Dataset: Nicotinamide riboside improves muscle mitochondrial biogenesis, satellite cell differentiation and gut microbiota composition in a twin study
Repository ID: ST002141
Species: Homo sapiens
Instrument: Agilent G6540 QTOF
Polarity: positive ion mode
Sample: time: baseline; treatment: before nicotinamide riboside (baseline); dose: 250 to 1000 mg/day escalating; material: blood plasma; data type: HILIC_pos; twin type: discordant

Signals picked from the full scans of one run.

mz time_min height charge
402.358 8.90 5.5e2 -
226.180 8.90 5.0e2 -
199.129 8.91 7.8e2 -
227.174 8.91 6.9e2 -
380.334 8.91 4.8e2 -
295.212 8.91 4.4e2 -
571.461 8.91 3.7e2 -
489.862 8.92 4.3e2 -
279.163 8.93 5.8e2 -
276.194 8.93 5.8e2 -
516.822 8.93 5.3e2 -
181.133 8.93 3.6e2 -
300.203 8.94 7.4e2 -
359.370 8.94 4.8e2 -
734.754 8.94 4.5e2 -
572.447 8.95 4.7e2 -
698.721 8.95 4.4e2 -
302.901 8.95 4.3e2 -
135.067 8.95 3.9e2 -
380.339 8.96 6.9e2 -
386.863 8.96 6.2e2 -
171.006 8.96 5.8e2 -
195.185 8.96 5.7e2 -
439.381 8.96 4.2e2 -
244.192 8.96 4.0e2 -
556.443 8.97 6.3e2 -
384.347 8.97 4.4e2 -
266.222 8.97 3.8e2 -
114.055 8.98 4.6e2 -
724.721 8.98 4.5e2 -
812.707 8.98 4.1e2 -
430.387 8.98 3.7e2 -
468.390 8.99 7.7e2 -
360.849 8.99 5.2e2 -
312.326 8.99 4.9e2 -
325.202 8.99 4.7e2 -
129.979 8.99 4.2e2 -
658.508 8.99 3.8e2 -
359.372 9.00 5.6e2 -
282.906 9.01 7.0e2 -
374.366 9.01 5.2e2 -
429.240 9.02 4.6e2 -
308.289 9.02 3.8e2 -
422.833 9.03 6.2e2 -
548.292 9.03 4.6e2 -
622.030 9.03 4.1e2 -
416.214 9.05 6.1e2 -
548.495 9.05 6.1e2 -
227.155 9.05 4.5e2 -
334.848 9.06 7.3e2 -
123.056 9.06 5.5e2 -
127.086 9.06 4.6e2 -
378.322 9.06 4.2e2 -
237.232 9.07 7.7e2 -
594.764 9.07 6.0e2 -
153.138 9.07 4.1e2 -
131.962 9.07 3.9e2 -
178.123 9.08 7.5e2 -
437.347 9.08 6.4e2 -
614.479 9.08 5.8e2 -
300.288 9.08 5.0e2 -
157.170 9.09 5.7e2 -
195.186 9.09 5.4e2 -
336.322 9.09 4.6e2 -
724.726 9.09 4.1e2 -
137.072 9.09 3.7e2 -
408.365 9.10 6.3e2 -
377.324 9.10 4.1e2 -
380.336 9.10 4.0e2 -
414.268 9.11 4.4e2 -
352.304 9.11 4.2e2 -
323.931 9.12 7.3e2 -
256.175 9.13 4.8e2 -
344.227 9.13 4.7e2 -
395.356 9.13 4.4e2 -
74.096 9.13 4.3e2 -
123.084 9.14 5.6e2 -
204.888 9.14 4.0e2 -
787.600 9.14 3.8e2 -
289.293 9.14 3.7e2 -
157.135 9.14 3.7e2 -
140.919 9.15 6.0e2 -
203.063 9.16 5.7e2 -
422.837 9.16 5.5e2 -
556.442 9.16 5.3e2 -
120.982 9.16 4.8e2 -
195.148 9.16 4.8e2 -
302.305 9.16 4.8e2 -
136.062 9.16 4.4e2 -
437.341 9.16 4.1e2 -
296.970 9.16 4.1e2 -
350.325 9.17 5.8e2 -
512.415 9.17 4.9e2 -
230.890 9.18 7.1e2 -
243.288 9.18 5.9e2 -
438.806 9.18 5.3e2 -
413.267 9.19 6.7e2 -
143.116 9.19 4.7e2 -
707.492 9.19 4.1e2 -
313.368 9.20 6.8e2 -
483.406 9.20 4.9e2 -
64.927 9.20 4.7e2 -
620.765 9.20 4.1e2 -
548.493 9.21 4.5e2 -
218.909 9.21 3.8e2 -
274.277 9.21 3.8e2 -
193.973 9.22 4.7e2 -
179.128 9.22 4.6e2 -
140.917 9.22 3.9e2 -
364.958 9.23 4.2e2 -
105.042 9.23 4.1e2 -
122.055 9.23 4.1e2 -
538.538 9.24 5.8e2 -
322.287 9.24 5.1e2 -
425.365 9.24 4.6e2 -
395.354 9.24 4.2e2 -
516.823 9.24 3.6e2 -
708.508 9.25 6.1e2 -
295.208 9.25 4.9e2 -
314.343 9.25 4.1e2 -
227.174 9.26 5.1e2 -
210.160 9.26 4.5e2 -
490.810 9.26 4.5e2 -
171.149 9.26 4.5e2 -
374.363 9.26 4.4e2 -
282.278 9.26 3.8e2 -
188.919 9.26 3.8e2 -
279.092 9.26 3.7e2 -
516.389 9.26 3.7e2 -
600.476 9.27 6.4e2 -
309.230 9.27 5.5e2 -
149.023 9.29 7.6e2 -
408.367 9.29 6.3e2 -
178.123 9.30 6.0e2 -
375.879 9.30 5.8e2 -
295.212 9.30 5.0e2 -
131.961 9.30 4.8e2 -
123.085 9.32 4.8e2 -
396.332 9.32 4.3e2 -
548.291 9.32 4.2e2 -
145.076 9.32 4.0e2 -
272.258 9.32 3.9e2 -
424.367 9.33 4.6e2 -
195.186 9.33 4.3e2 -
372.185 9.33 4.0e2 -
128.081 9.33 3.6e2 -
570.452 9.34 6.3e2 -
284.293 9.34 5.0e2 -
552.790 9.34 4.6e2 -
312.325 9.34 4.6e2 -
226.182 9.34 3.6e2 -
274.274 9.35 4.2e2 -
429.240 9.35 3.6e2 -
112.039 9.36 5.1e2 -
259.189 9.36 5.0e2 -
380.339 9.37 5.8e2 -
452.396 9.37 5.8e2 -
149.024 9.38 7.1e2 -
314.341 9.38 6.6e2 -
384.343 9.38 4.5e2 -
393.289 9.38 4.0e2 -
203.060 9.38 3.8e2 -
104.959 9.39 5.6e2 -
110.009 9.39 5.0e2 -
384.399 9.39 4.7e2 -
148.112 9.39 4.5e2 -
563.463 9.39 4.2e2 -
311.055 9.39 3.7e2 -
284.297 9.40 7.2e2 -
600.470 9.40 4.9e2 -
323.930 9.41 7.1e2 -
279.159 9.42 7.3e2 -
343.927 9.42 4.3e2 -
298.877 9.42 4.2e2 -
787.605 9.42 3.7e2 -
592.318 9.43 4.2e2 -
336.325 9.44 6.5e2 -
123.082 9.44 5.9e2 -
558.434 9.44 5.2e2 -
395.355 9.45 3.9e2 -
226.157 9.45 3.9e2 -
111.091 9.45 3.8e2 -
179.128 9.45 3.7e2 -
302.303 9.46 6.5e2 -
284.328 9.47 5.3e2 -
274.272 9.47 3.6e2 -
256.264 9.48 7.1e2 -
143.117 9.48 7.0e2 -
223.117 9.49 4.9e2 -
425.365 9.49 4.3e2 -
104.070 9.50 8.0e2 -
334.847 9.50 5.1e2 -
243.288 9.50 3.6e2 -
313.366 9.51 7.7e2 -
380.335 9.51 4.4e2 -
214.253 9.51 4.1e2 -
384.347 9.52 6.7e2 -
614.487 9.52 6.3e2 -
161.184 9.52 5.3e2 -
126.989 9.52 4.6e2 -
